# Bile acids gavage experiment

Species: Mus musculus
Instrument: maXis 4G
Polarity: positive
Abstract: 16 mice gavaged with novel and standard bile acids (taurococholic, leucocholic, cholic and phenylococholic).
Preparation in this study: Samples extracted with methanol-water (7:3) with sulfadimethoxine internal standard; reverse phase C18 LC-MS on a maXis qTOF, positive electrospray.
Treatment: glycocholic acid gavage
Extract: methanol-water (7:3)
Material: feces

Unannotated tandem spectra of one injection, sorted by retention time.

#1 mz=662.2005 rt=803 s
strong (>30%): 542.2544
medium (5-30%): 158.9635 175.0365 184.0715 222.1895 226.9449 227.9453 239.1378 251.9245 306.8892 315.8465 346.9062 371.2354 372.8236 495.2718 543.2487 544.2411 544.7346 662.2039

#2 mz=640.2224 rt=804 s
strong (>30%): 542.2509
medium (5-30%): 256.1708 354.8151 407.9116 540.2468 543.2534 544.2494 560.2523
weak (<5%): 134.0226 184.0781 195.0934 317.1949 342.0719

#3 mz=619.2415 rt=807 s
strong (>30%): 148.0033 395.2513 502.2581 520.2665 521.2739 540.0016 558.0157
medium (5-30%): 103.0067 333.9443 351.9446 359.2310 361.2396 393.9654 396.2533 413.2089 415.9631 455.9870 457.9944 463.2693 475.9902 478.0009 484.2566 485.2579 503.2533 522.2766 536.2581 539.2811 541.0161

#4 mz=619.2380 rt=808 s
strong (>30%): 148.0051 395.2541 477.9818 484.2485 502.2602 520.2616 540.0059 558.0116
medium (5-30%): 125.0930 125.9878 212.9194 289.9468 290.9274 293.2224 309.9954 376.2323 377.1604 389.8376 393.2400 396.2134 396.2451 413.2675 455.9789 476.0063 478.9787 504.2697 521.2701 527.7305

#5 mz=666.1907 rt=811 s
strong (>30%): 622.0278
medium (5-30%): 533.1967 551.1900 552.2020 623.0335
weak (<5%): 381.2001 516.1722

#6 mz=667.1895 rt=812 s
strong (>30%): 622.0263
medium (5-30%): 283.9604 319.0681 500.1490 513.1580 533.1819 534.1971 534.8940 546.1765 548.7834 551.2015 552.1881 623.0416
weak (<5%): 226.9505 641.7723

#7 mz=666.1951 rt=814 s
strong (>30%): 622.0267
medium (5-30%): 415.9711 503.2380 516.1690 526.2968 533.1989 534.2001 551.2062 552.2184 553.2395 623.0350
weak (<5%): 406.8909 418.9725
